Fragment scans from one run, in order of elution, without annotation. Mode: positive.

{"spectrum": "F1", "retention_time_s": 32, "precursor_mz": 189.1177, "mass": [86.0965, 130.0478, 124.0719, 128.0656, 129.0982, 84.0809, 87.1015, 187.0615, 131.0937, 157.0984, 84.0453, 142.1069, 170.0593, 180.0704, 98.0616, 143.1221, 156.1061, 173.1306, 154.1165, 178.0479, 114.9817, 147.1135, 107.0649, 109.0685], "y": [100, 4, 3, 3, 3, 3, 3, 3, 2, 2, 2, 2, 2, 2, 2, 2, 2, 2, 2, 2, 2, 2, 2, 1]}

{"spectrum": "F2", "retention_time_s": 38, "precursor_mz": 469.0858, "mass": [246.0363, 247.0419, 162.0485, 206.0432, 208.0430, 425.0468, 226.0692, 243.0227, 163.1566, 250.0543, 377.1050, 382.0446, 166.0808, 252.0243, 289.0162, 235.9628, 278.9681, 120.0802, 242.0837, 247.0853, 195.1069, 256.1069, 172.1204, 246.0890, 84.0802, 241.1052, 259.9639, 284.2572], "y": [100, 16, 10, 8, 8, 6, 5, 5, 4, 4, 4, 4, 4, 4, 4, 4, 4, 4, 4, 4, 3, 3, 3, 3, 3, 3, 3, 3]}

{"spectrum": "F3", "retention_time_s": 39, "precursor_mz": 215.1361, "mass": [116.0695, 215.1398, 117.0717, 182.0943, 196.0985, 126.0874, 192.0587, 197.0435, 114.0532, 119.0477, 182.0448, 115.0335, 111.0927, 170.0464, 140.1078, 156.0994, 128.0688, 131.0733, 198.0791, 187.0828, 186.0783, 183.0167], "y": [100, 73, 5, 4, 4, 4, 4, 3, 3, 3, 2, 2, 2, 2, 2, 2, 2, 2, 2, 2, 1, 1]}

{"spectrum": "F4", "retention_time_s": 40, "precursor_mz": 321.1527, "mass": [321.1533, 319.1364, 282.2996, 158.0868, 302.1157, 156.0775, 166.0918, 118.0568, 86.0986, 304.1896, 177.0182, 244.0637, 155.0913, 218.1403, 120.0757, 130.0494, 190.0611, 237.9766, 263.1370, 237.0658, 110.0703, 210.9915, 274.1102, 209.1118, 165.9788, 129.0600, 208.0414, 165.0516], "y": [100, 32, 8, 8, 7, 7, 7, 7, 6, 6, 6, 6, 6, 6, 5, 5, 5, 5, 5, 5, 5, 5, 5, 4, 4, 4, 4, 4]}

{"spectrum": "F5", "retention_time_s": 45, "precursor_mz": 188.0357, "mass": [188.0368, 141.1008, 163.9457, 170.0202, 136.9526, 124.0075, 124.0709, 119.9749, 150.9590, 119.0371, 146.0443, 169.0005, 84.0789, 126.0401, 98.0968, 89.9395, 113.9680, 164.9441, 130.0851, 147.1118, 126.0217, 145.9512, 88.0364, 120.9643, 142.0843, 182.9455, 140.9933, 183.1128], "y": [100, 22, 12, 12, 11, 10, 9, 9, 8, 8, 8, 8, 8, 8, 7, 6, 6, 6, 6, 6, 5, 5, 5, 5, 5, 5, 4, 4]}

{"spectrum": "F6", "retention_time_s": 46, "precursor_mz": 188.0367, "mass": [188.0356, 170.0278, 170.0797, 113.9635, 124.0695, 178.0641, 128.9484, 113.1024, 172.0672, 118.9411, 86.9753, 112.0238, 130.0842, 86.0940, 177.0184, 84.0803, 110.0704, 146.0730, 135.9481], "y": [100, 18, 16, 15, 14, 13, 10, 9, 9, 9, 8, 8, 8, 8, 7, 7, 7, 6, 6]}

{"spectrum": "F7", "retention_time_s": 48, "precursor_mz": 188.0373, "mass": [188.0364, 163.9381, 181.9452, 140.0749, 159.9682, 169.0110, 171.0853, 129.1012, 134.0221, 153.0534, 124.0750, 170.0222, 118.9444, 75.0591, 114.9742, 136.0376, 84.0788, 160.1079, 142.0847, 170.0828, 141.0686, 168.0643, 97.9683, 116.0324, 143.1124, 113.9614, 183.1182], "y": [100, 8, 7, 6, 6, 6, 6, 5, 5, 5, 5, 5, 4, 4, 4, 4, 4, 4, 3, 3, 3, 3, 3, 3, 3, 2, 2]}

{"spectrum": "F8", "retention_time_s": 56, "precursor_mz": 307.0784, "mass": [152.0561, 136.0600, 279.0374, 195.1107, 97.0295, 153.0609, 305.1576, 150.1041, 209.0678, 135.0283, 76.0221, 278.2321, 191.1163, 212.9976, 261.0191, 291.1176, 136.0392, 244.1121, 151.0733, 294.0310, 305.1241, 183.0755, 231.1582, 147.0904, 217.0928, 250.0966, 272.1035, 246.0662], "y": [100, 32, 20, 15, 15, 11, 11, 9, 9, 8, 8, 8, 8, 8, 7, 7, 7, 7, 7, 7, 7, 7, 7, 6, 6, 6, 6, 5]}

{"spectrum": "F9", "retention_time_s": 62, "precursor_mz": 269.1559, "mass": [269.1580, 110.0701, 156.0750, 169.0996, 209.1117, 136.0631, 236.0897, 138.0670, 164.1183, 252.0827, 151.0465, 223.1468, 241.0815, 125.0608, 152.0687, 173.0165, 190.0974, 238.1100, 182.0782, 194.0981, 211.1254, 124.0944, 142.0502, 246.9891, 152.0323, 239.0960, 205.0819, 178.0895], "y": [100, 73, 16, 15, 13, 11, 11, 10, 10, 10, 8, 8, 8, 8, 8, 8, 8, 8, 8, 8, 8, 7, 7, 7, 7, 7, 7, 6]}

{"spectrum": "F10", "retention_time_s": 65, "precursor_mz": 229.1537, "mass": [229.1508, 204.9512, 221.0972, 129.0568, 101.0571, 115.0981, 204.1056, 154.0857, 205.9619, 212.0485, 161.0437, 163.9421, 123.1555, 141.1009, 181.9529, 132.1018, 84.0397, 210.9565, 146.9194, 147.1111, 159.9772, 165.0482, 207.0560, 128.9498, 135.9417, 184.9715], "y": [100, 11, 11, 10, 9, 9, 9, 9, 9, 9, 7, 7, 7, 7, 7, 6, 6, 6, 6, 6, 6, 5, 5, 5, 5, 5]}

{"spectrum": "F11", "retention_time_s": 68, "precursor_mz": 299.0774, "mass": [136.0612, 239.1391, 297.1799, 137.0613, 86.9747, 297.1433, 236.1049, 102.0538, 239.1049, 105.0366, 214.1163, 145.0836, 190.9404, 253.0508, 257.2386, 193.0370, 281.1092, 201.0333, 279.0433, 183.0647, 281.1449, 119.0259, 276.9279, 240.0978, 274.0609, 233.0056, 284.0984, 296.1257], "y": [100, 15, 14, 12, 12, 11, 11, 10, 10, 9, 9, 9, 9, 9, 9, 8, 8, 8, 8, 8, 8, 7, 7, 7, 6, 6, 5, 5]}

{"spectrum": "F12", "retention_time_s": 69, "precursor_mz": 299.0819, "mass": [136.0616, 297.1461, 141.1165, 211.1437, 237.0042, 226.1117, 97.0257, 182.0780, 124.0370, 149.0378, 122.0575, 137.1333, 281.1430, 110.1027, 178.0949, 279.2334, 284.9135, 132.9576, 139.0850, 177.0971, 209.0902, 224.0966, 280.1502, 215.0533, 185.1228, 273.0451, 175.1114, 210.1240], "y": [100, 12, 7, 7, 7, 6, 6, 5, 5, 5, 5, 5, 5, 5, 5, 5, 5, 4, 4, 4, 4, 4, 4, 3, 3, 3, 3, 3]}

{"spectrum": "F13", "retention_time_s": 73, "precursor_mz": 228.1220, "mass": [228.1234, 220.0126, 147.0831, 181.9467, 193.1538, 169.9764, 182.0933, 182.1206, 97.0701, 121.9871, 164.1069, 224.9420, 170.9689, 202.2126, 205.9774, 95.0189, 187.0233, 190.0576, 142.0606, 114.9718, 146.9595, 105.0684, 163.0949, 204.9677, 189.1008, 226.1501], "y": [100, 10, 8, 8, 8, 8, 7, 7, 7, 7, 7, 7, 6, 6, 6, 6, 6, 6, 6, 5, 5, 5, 5, 5, 5, 4]}

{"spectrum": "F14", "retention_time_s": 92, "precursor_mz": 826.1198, "mass": [622.0314, 188.0703, 206.1025, 205.0944, 623.0298, 393.9674, 621.8746, 247.9362, 502.1174, 540.0009, 475.5023, 608.0760, 297.0943, 413.9736, 491.1425, 624.0274, 133.0823, 455.9760, 716.1252, 286.0984, 446.4683, 415.9712, 600.9853, 734.1930, 159.0940, 227.9554, 531.7722, 541.0154], "y": [100, 31, 30, 21, 20, 12, 11, 10, 10, 9, 8, 8, 7, 7, 7, 7, 7, 7, 6, 6, 6, 6, 6, 6, 6, 6, 6, 6]}

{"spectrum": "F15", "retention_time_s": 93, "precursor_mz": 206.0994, "mass": [188.0699, 146.0589, 144.0792, 189.0737, 159.0909, 118.0632, 130.0638, 170.0593, 132.0795, 142.0607, 160.0899, 188.0315, 117.0548, 191.0291, 119.0701, 165.0740, 147.0662, 206.0968, 143.0722, 117.0803, 133.0802], "y": [100, 45, 11, 10, 7, 7, 5, 4, 3, 2, 2, 2, 2, 2, 2, 2, 2, 1, 1, 1, 1]}

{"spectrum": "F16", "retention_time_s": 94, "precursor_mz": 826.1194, "mass": [622.0288, 205.0964, 188.0710, 623.0384, 206.0981, 540.0064, 455.9813, 393.9697, 558.0083, 351.9613, 447.1691, 269.9335, 621.9728, 470.5200, 477.9899, 623.5422, 624.0374, 250.9096, 195.0090, 245.9437, 205.1375, 205.9799, 528.0370, 661.5524, 527.0762, 451.1071, 704.6165, 248.0007], "y": [100, 21, 14, 11, 9, 9, 8, 7, 7, 7, 6, 6, 6, 6, 5, 5, 5, 5, 5, 5, 5, 5, 5, 5, 5, 5, 5, 4]}

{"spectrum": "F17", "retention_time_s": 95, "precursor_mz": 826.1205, "mass": [622.0300, 205.0943, 540.0057, 623.0370, 188.0698, 246.9199, 455.9751, 186.9634, 146.0612, 661.0963, 365.1956, 670.3684, 621.8008, 414.6595, 144.0798, 477.9880, 590.5239, 624.0248, 693.6423, 595.0828, 606.1490, 204.9765, 265.9322, 450.0502, 713.6453, 274.0047, 203.1142, 620.2321], "y": [100, 19, 15, 13, 8, 5, 4, 4, 4, 3, 3, 3, 3, 3, 3, 3, 3, 3, 2, 2, 2, 2, 2, 2, 2, 2, 2, 2]}

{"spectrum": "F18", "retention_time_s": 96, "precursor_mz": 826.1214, "mass": [622.0292, 205.0957, 188.0689, 540.0099, 623.0302, 146.0598, 269.9416, 558.0139, 393.9692, 147.0596, 801.0188, 206.1039, 477.9870, 624.0359, 274.9432, 456.9875, 246.9238, 218.0799, 495.1194, 328.1169, 483.5651, 247.9305, 416.0536, 252.7803, 450.0295, 571.0421, 622.4824, 731.6312], "y": [100, 25, 19, 8, 8, 6, 4, 4, 4, 4, 4, 3, 3, 3, 3, 3, 2, 2, 2, 2, 2, 2, 2, 2, 2, 2, 2, 2]}

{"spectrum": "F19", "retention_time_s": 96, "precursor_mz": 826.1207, "mass": [622.0310, 205.0965, 188.0699, 623.0279, 189.0747, 206.0997, 539.9983, 245.9327, 477.9863, 351.9541, 207.1101, 621.8757, 247.9319, 248.9843, 557.9745, 415.9700, 267.9412, 407.0624, 396.9588, 269.0333, 243.9431, 309.9414, 640.5387, 205.0620, 216.0872, 395.9622, 462.3143, 243.1077], "y": [100, 41, 19, 11, 7, 5, 5, 4, 3, 3, 3, 3, 3, 3, 3, 3, 2, 2, 2, 2, 2, 2, 2, 2, 2, 2, 2, 2]}

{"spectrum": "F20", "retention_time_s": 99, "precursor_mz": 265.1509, "mass": [265.1528, 165.1017, 166.1046, 249.1150, 120.0770, 207.0033, 219.1155, 259.1196, 200.0272, 123.0931, 205.0963, 163.9787, 228.1217, 160.0919, 201.0872, 260.1731, 225.0438, 199.0259, 210.9187, 151.0568, 263.1368, 146.0989, 187.1374, 170.0072, 246.1427, 263.0980], "y": [100, 24, 8, 8, 7, 6, 6, 6, 6, 5, 5, 5, 5, 5, 5, 5, 4, 4, 4, 4, 4, 4, 4, 3, 3, 3]}

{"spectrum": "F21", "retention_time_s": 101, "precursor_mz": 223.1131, "mass": [166.0846, 120.0805, 177.1012, 167.0894, 205.1974, 121.0816, 199.9979, 137.1061, 178.0855, 205.0939, 207.1135, 131.0446, 197.0985, 132.0499, 149.0555], "y": [100, 78, 42, 9, 7, 7, 6, 5, 4, 4, 4, 4, 4, 4, 3]}

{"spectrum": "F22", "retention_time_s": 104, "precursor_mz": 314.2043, "mass": [314.2070, 312.1499, 280.1255, 197.1292, 312.1904, 196.0973, 84.0499, 268.1412, 185.1097, 248.8952, 258.1377, 273.9191, 104.0528, 145.9330, 136.0768, 164.0624, 194.9945, 144.0744, 193.0674, 216.1446, 230.1341, 191.1139, 268.0975, 269.1179, 128.9502, 170.1185, 195.1143, 144.9864], "y": [100, 89, 42, 41, 40, 36, 34, 34, 32, 31, 31, 29, 28, 28, 27, 27, 27, 26, 26, 26, 26, 25, 24, 24, 23, 23, 23, 22]}

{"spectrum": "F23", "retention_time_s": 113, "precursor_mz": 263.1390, "mass": [261.1292, 86.0941, 263.1366, 246.0703, 245.0912, 146.0578, 201.0681, 84.0828, 134.0627, 159.0919, 219.0280, 119.0656, 178.0978, 116.0748, 125.0209, 155.9698, 208.0635, 200.9055, 226.1122, 184.0771, 248.1018, 257.0341, 102.0544, 121.0900, 148.8689, 187.1216, 220.8844, 161.0951], "y": [100, 24, 22, 8, 7, 6, 5, 5, 5, 5, 5, 4, 4, 4, 4, 4, 4, 4, 4, 3, 3, 3, 3, 3, 3, 3, 3, 3]}

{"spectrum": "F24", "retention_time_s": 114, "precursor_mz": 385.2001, "mass": [385.1981, 383.1783, 219.1070, 309.1404, 295.0789, 173.0894, 305.1472, 314.0803, 307.1090, 125.0650, 224.1222, 233.0910, 171.1115, 278.0753, 285.1379, 195.0494, 220.1021, 152.0720, 154.0510, 209.0870, 240.0157, 263.1198, 272.1269, 178.0837, 376.2107, 196.1362, 309.1118, 349.1868], "y": [100, 24, 14, 12, 12, 11, 11, 10, 9, 9, 8, 8, 8, 8, 8, 7, 7, 7, 7, 7, 7, 7, 7, 6, 6, 6, 6, 6]}

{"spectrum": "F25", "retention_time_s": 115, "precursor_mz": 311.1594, "mass": [311.1574, 211.1103, 111.0544, 148.1071, 249.1230, 193.0910, 124.0754, 120.0787, 177.1889, 254.0724, 102.0636, 111.0933, 258.0294, 267.0792, 175.0790, 252.0809, 280.9360, 253.1654, 231.9603, 164.0947, 184.9540, 277.1798, 288.0930, 121.0260, 203.0711, 232.0654, 295.1043, 167.0881], "y": [100, 38, 10, 7, 6, 6, 6, 5, 5, 5, 4, 4, 4, 4, 4, 4, 4, 4, 4, 4, 3, 3, 3, 3, 3, 3, 3, 3]}

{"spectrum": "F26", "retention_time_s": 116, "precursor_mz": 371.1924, "mass": [371.1935, 147.0766, 349.9899, 329.9609, 353.1865, 284.1503, 136.1184, 222.0849, 237.0069, 218.0520, 193.9592, 236.1030, 298.9818, 313.9359, 180.0629, 203.1167, 176.0200, 201.0727, 271.1342, 336.1495, 369.1180, 215.1336, 245.0542, 334.1369, 130.0493, 162.0937, 176.0711, 201.1128], "y": [100, 11, 8, 8, 8, 8, 8, 8, 8, 7, 7, 7, 7, 7, 7, 7, 6, 6, 6, 6, 6, 6, 6, 6, 6, 6, 6, 6]}

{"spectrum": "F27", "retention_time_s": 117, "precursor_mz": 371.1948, "mass": [371.1929, 152.0686, 279.1465, 148.0775, 236.8710, 243.1331, 265.1794, 317.0706, 225.1397, 231.0769, 196.9862, 327.6635, 196.1049, 95.0847, 307.6832, 137.0853, 156.0762, 210.0844, 284.0169, 317.9934, 333.1027, 349.0077, 154.0852, 246.0930, 270.1298, 275.0865, 360.1743, 353.1165], "y": [100, 10, 10, 7, 7, 7, 7, 7, 7, 6, 6, 6, 6, 6, 5, 5, 5, 5, 5, 5, 5, 5, 5, 5, 5, 5, 5, 5]}

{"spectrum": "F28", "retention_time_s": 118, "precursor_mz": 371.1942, "mass": [371.1935, 168.0962, 333.1073, 361.2044, 228.9081, 131.0842, 254.0941, 306.1409, 316.1949, 328.2006, 350.1087, 220.8055, 126.9638, 215.0772, 91.0612, 349.0041, 111.0796, 192.1003, 231.1052, 86.0959, 220.1094, 256.1354, 319.1272, 164.1075, 320.1434, 354.1967, 169.0487, 232.9229], "y": [100, 12, 9, 9, 9, 7, 7, 7, 7, 7, 7, 7, 7, 6, 6, 6, 6, 6, 6, 6, 6, 6, 6, 6, 6, 6, 5, 5]}

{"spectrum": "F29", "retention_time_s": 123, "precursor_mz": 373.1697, "mass": [371.1907, 373.1703, 283.1375, 199.1788, 353.1874, 86.0955, 261.1420, 138.0502, 228.1779, 349.0109, 332.1476, 281.1657, 206.0942, 251.1438, 86.9753, 258.1492, 268.1367, 340.1426, 135.0898, 229.1527, 173.0880, 179.1286, 227.1718, 237.1221, 344.0560, 99.0431, 187.1034, 207.0946], "y": [100, 92, 18, 16, 14, 10, 8, 7, 7, 6, 6, 5, 5, 5, 5, 5, 5, 5, 5, 5, 4, 4, 4, 4, 4, 4, 4, 4]}

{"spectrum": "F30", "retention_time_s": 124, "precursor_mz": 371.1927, "mass": [371.1908, 283.1397, 369.1765, 240.1472, 288.1461, 132.0639, 167.0826, 338.6528, 86.0915, 333.7676, 354.6960, 179.1130, 351.1618, 147.0642, 187.1145, 236.0827, 237.1380, 326.0136, 295.1397, 353.1262, 149.0348, 237.0949, 167.9339, 101.0580, 252.0356, 347.4284, 356.1700, 294.0486], "y": [100, 10, 9, 6, 6, 6, 6, 6, 5, 5, 4, 4, 4, 4, 4, 4, 4, 4, 4, 4, 4, 4, 4, 4, 4, 4, 4, 4]}

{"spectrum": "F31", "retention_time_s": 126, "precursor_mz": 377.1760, "mass": [377.1783, 229.1146, 375.1820, 375.1467, 375.2194, 359.1371, 189.1067, 374.6589, 316.1146, 368.3701, 375.1169, 361.1112, 234.1085, 243.0840, 327.1673, 129.1080, 305.1610, 348.0767, 114.0229, 261.1242, 358.1042, 276.1448, 295.1450, 253.0651, 295.0531, 296.6830, 300.0517, 315.1302], "y": [100, 11, 10, 5, 5, 4, 4, 4, 3, 3, 3, 3, 3, 3, 3, 3, 3, 3, 3, 3, 3, 3, 3, 3, 3, 3, 3, 3]}

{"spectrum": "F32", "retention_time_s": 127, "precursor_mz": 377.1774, "mass": [377.1729, 209.1227, 136.0776, 275.0810, 200.1714, 359.1477, 375.1485, 241.0340, 265.0830, 287.9547, 290.0017, 375.1199, 86.0966, 242.0900, 263.1431, 321.1331, 325.1165, 177.0282, 301.0340, 370.1312, 137.0950, 130.0663, 331.1377, 157.0894, 230.1084, 174.0744, 225.0898, 267.1197], "y": [100, 13, 10, 10, 9, 9, 9, 9, 9, 9, 8, 8, 8, 8, 8, 8, 8, 7, 7, 7, 7, 7, 7, 7, 7, 6, 6, 6]}

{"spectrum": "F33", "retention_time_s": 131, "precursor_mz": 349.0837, "mass": [349.0856, 291.0743, 221.0680, 177.0446, 195.0506, 347.1651, 287.0774, 175.0260, 275.1546, 168.0646, 203.0627, 251.0793, 219.0547, 315.1295, 291.1346, 214.0884, 305.0707, 263.1166, 216.0845, 301.1522, 231.1197, 125.1091, 155.1114, 194.0476, 252.1318, 263.0427, 333.1141, 143.0712], "y": [100, 14, 8, 5, 5, 5, 4, 4, 4, 3, 3, 3, 3, 3, 3, 3, 3, 3, 3, 3, 3, 2, 2, 2, 2, 2, 2, 2]}

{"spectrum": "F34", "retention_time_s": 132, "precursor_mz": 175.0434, "mass": [175.0428, 155.0462, 146.0416, 133.0333, 126.0433, 142.0384, 132.9798, 145.0162, 119.9666, 113.0357, 137.0358, 107.0145, 120.0263, 127.9109, 144.0014, 170.0503, 132.0435, 169.0013, 103.0373, 106.0079, 133.1009, 156.0992, 115.0055], "y": [100, 27, 18, 14, 9, 4, 2, 2, 2, 1, 1, 1, 1, 1, 1, 1, 1, 1, 1, 1, 1, 1, 1]}

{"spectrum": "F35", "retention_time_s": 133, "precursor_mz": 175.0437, "mass": [175.0429, 155.0450, 146.0435, 126.0453, 127.0968, 142.0402, 91.0224, 146.1865, 147.0482, 128.0978, 102.1211, 117.0393, 126.0903, 154.9827, 87.0448, 133.0334, 103.0312, 132.9807, 169.0011, 163.0279, 168.9817, 130.0954], "y": [100, 27, 19, 5, 3, 2, 2, 2, 2, 2, 2, 2, 2, 2, 1, 1, 1, 1, 1, 1, 1, 1]}

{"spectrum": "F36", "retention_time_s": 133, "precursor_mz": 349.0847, "mass": [349.0868, 291.0740, 347.1533, 221.0661, 251.0841, 154.0672, 307.1660, 247.1011, 177.0449, 234.1432, 187.0307, 320.0606, 112.0743, 136.0772, 142.0860, 133.0141, 265.1010, 311.9668, 333.6637, 338.1036, 185.0235, 271.9940, 347.0938, 205.0975, 347.1924, 184.1004, 235.1469, 241.1044], "y": [100, 11, 10, 9, 9, 8, 8, 6, 5, 5, 5, 5, 4, 4, 4, 4, 4, 4, 4, 4, 4, 4, 4, 4, 4, 4, 4, 4]}

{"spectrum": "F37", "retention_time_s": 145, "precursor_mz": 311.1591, "mass": [311.1591, 309.1800, 211.1050, 293.1508, 193.0968, 209.1282, 101.0596, 175.0840, 294.1591, 112.0374, 137.0707, 309.0912, 149.0699, 210.1283, 176.0624, 179.1058, 193.9801, 231.0675, 214.0599, 253.1257, 262.1172, 163.0238, 212.1432, 252.0072, 194.0857, 212.1122, 82.0584, 151.1086], "y": [100, 14, 8, 7, 6, 3, 1, 1, 1, 1, 1, 1, 1, 1, 1, 1, 1, 1, 1, 1, 1, 1, 1, 1, 1, 1, 1, 1]}

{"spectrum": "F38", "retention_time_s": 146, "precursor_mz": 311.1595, "mass": [311.1589, 309.1787, 211.1030, 209.1256, 193.0972, 293.1438, 294.1447, 309.1315, 210.1337, 278.1137, 111.0568, 147.0936, 104.0496, 149.0710, 93.1082, 165.0934, 196.1031, 257.1344, 120.0780, 308.0964, 146.0729, 194.0772, 81.0352, 96.0454, 213.0621, 256.1772, 270.0974, 275.1456], "y": [100, 22, 5, 4, 3, 2, 2, 2, 1, 1, 1, 1, 1, 1, 1, 1, 1, 1, 1, 1, 1, 1, 1, 1, 1, 1, 1, 1]}

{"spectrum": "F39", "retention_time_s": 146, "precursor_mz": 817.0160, "mass": [419.0023, 421.0001, 422.9969, 420.0055, 238.9847, 221.0164, 416.9926, 422.0106, 417.9955, 417.4993, 163.0152, 308.9927, 415.9883, 328.9737, 201.0080, 240.9838, 198.9878, 223.0129, 326.9777, 616.0062, 364.9569, 411.7593, 290.9965, 417.2253, 273.0437, 416.5033, 268.9934, 177.0038], "y": [100, 77, 17, 17, 11, 10, 10, 8, 6, 5, 4, 3, 3, 3, 2, 2, 2, 2, 2, 2, 2, 2, 2, 2, 2, 2, 2, 1]}

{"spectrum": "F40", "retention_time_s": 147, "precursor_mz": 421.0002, "mass": [420.9997, 419.0015, 238.9836, 221.0201, 419.1854, 215.1377, 228.9986, 419.1453, 296.1497, 419.0914, 300.1741, 200.9895, 243.1306, 290.9923, 419.2297, 180.9737, 219.1036, 254.9915, 413.1376, 404.1962, 159.0901, 202.9865, 223.0136, 240.9810, 275.1055, 183.0031, 220.0179, 368.9339], "y": [100, 68, 9, 8, 6, 5, 5, 4, 4, 4, 3, 3, 3, 3, 3, 3, 3, 3, 3, 3, 3, 3, 3, 3, 3, 3, 3, 3]}

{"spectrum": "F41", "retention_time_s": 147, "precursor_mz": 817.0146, "mass": [420.9994, 419.0036, 422.0061, 423.0005, 416.9897, 417.9950, 221.0197, 420.0081, 238.9835, 240.9782, 417.4961, 415.9928, 419.4942, 163.0146, 127.0393, 416.5010, 200.9857, 424.0058, 198.9929, 328.9754, 417.2404, 253.9892, 327.9822, 815.3571, 405.0067, 452.9821, 411.7866, 424.9913], "y": [100, 96, 14, 13, 12, 11, 10, 10, 9, 5, 5, 5, 4, 4, 3, 3, 3, 2, 2, 2, 2, 2, 2, 2, 2, 2, 2, 1]}

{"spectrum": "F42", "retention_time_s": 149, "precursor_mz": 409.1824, "mass": [409.1832, 407.1909, 234.1073, 275.1087, 190.0458, 342.1210, 235.0954, 404.0981, 261.1476, 347.1379, 129.9491, 305.1632, 381.1862, 120.0857, 151.0813, 319.1360, 220.1010, 391.2357, 164.1077, 263.1409, 267.1664, 298.1425, 327.1201, 299.8022, 400.6515, 160.0455, 259.1126, 374.2065], "y": [100, 19, 5, 4, 4, 3, 3, 3, 3, 3, 3, 3, 3, 3, 3, 3, 2, 2, 2, 2, 2, 2, 2, 2, 2, 2, 2, 2]}

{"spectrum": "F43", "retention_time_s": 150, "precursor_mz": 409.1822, "mass": [407.1880, 409.1822, 349.1837, 200.0910, 120.0790, 350.1837, 389.1719, 345.1822, 235.1144, 289.1632], "y": [100, 50, 11, 1, 1, 1, 1, 1, 1, 1]}

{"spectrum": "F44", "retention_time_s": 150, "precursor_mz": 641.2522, "mass": [371.2271, 133.0846, 372.2320, 271.0312, 89.0585, 156.0106, 177.1120, 373.2342, 221.1367, 327.2048, 283.1700, 107.0696, 87.0443, 272.0323, 373.1423, 158.0069, 627.1601, 372.2897, 131.0763], "y": [100, 26, 22, 18, 12, 8, 7, 5, 4, 4, 3, 2, 2, 1, 1, 1, 1, 1, 1]}

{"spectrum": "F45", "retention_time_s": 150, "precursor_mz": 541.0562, "mass": [271.0308, 156.0103, 272.0324, 273.0270, 157.0134, 92.0492, 116.0261, 274.0313, 269.1300, 270.1513], "y": [100, 41, 17, 8, 5, 2, 2, 1, 1, 1]}

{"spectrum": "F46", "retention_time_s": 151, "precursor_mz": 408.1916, "mass": [408.1915, 349.1833, 350.1867], "y": [100, 53, 8]}

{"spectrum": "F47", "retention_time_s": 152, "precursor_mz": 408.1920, "mass": [408.1913, 349.1814, 350.1880, 351.1898], "y": [100, 47, 6, 3]}

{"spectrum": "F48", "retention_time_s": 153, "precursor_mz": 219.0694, "mass": [219.0698, 190.0672, 168.0546, 146.0406, 161.0646, 155.0455, 139.0503, 181.0622, 148.0536, 126.0422, 135.0493, 177.0450, 207.0521, 163.0272, 115.0029, 151.0272, 100.0280, 133.0316, 147.0436, 133.0144, 159.0554, 162.0726, 97.0800, 104.0307, 142.0357, 102.0121, 138.1389, 144.0798], "y": [100, 38, 25, 19, 15, 11, 10, 10, 9, 7, 6, 5, 4, 4, 3, 2, 2, 2, 2, 2, 2, 2, 2, 2, 1, 1, 1, 1]}

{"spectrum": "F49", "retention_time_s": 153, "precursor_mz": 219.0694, "mass": [219.0698, 190.0669, 168.0540, 146.0402, 161.0629, 155.0462, 126.0439, 139.0526, 181.0640, 147.0449, 169.0543, 133.0182, 145.0168, 159.0444, 163.0298, 123.0503, 189.0288, 155.0264, 122.0440, 158.0529, 144.0608, 148.0567, 165.0189, 198.0630, 154.0564, 124.1295, 203.0269, 113.0343], "y": [100, 27, 21, 11, 8, 8, 5, 5, 4, 3, 3, 3, 3, 2, 2, 2, 2, 2, 1, 1, 1, 1, 1, 1, 1, 1, 1, 1]}

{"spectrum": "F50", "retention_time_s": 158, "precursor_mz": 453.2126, "mass": [451.2146, 393.2090, 453.2165, 394.2116], "y": [100, 11, 6, 2]}

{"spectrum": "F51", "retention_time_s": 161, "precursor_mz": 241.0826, "mass": [241.0826, 190.0669, 168.0545, 212.0791, 161.0636, 183.0787, 181.0603, 146.0418, 203.0732, 139.0506, 218.0782, 155.0454, 195.0534, 177.0616, 233.0688, 148.0564, 159.0524, 120.0265, 126.0437, 145.0121, 207.0548, 174.0720, 163.0255, 103.0426, 152.0586, 162.0645, 107.0200, 221.0621], "y": [100, 16, 15, 14, 11, 9, 8, 7, 7, 5, 4, 4, 3, 3, 3, 2, 2, 2, 2, 2, 2, 2, 2, 1, 1, 1, 1, 1]}

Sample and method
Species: Homo sapiens
MS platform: maXis impact HD
Method: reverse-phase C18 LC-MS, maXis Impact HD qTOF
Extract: 90% ethanol-water
Material: stool (fecal swab)
Project: American Gut Phase 1 - Metabolomics
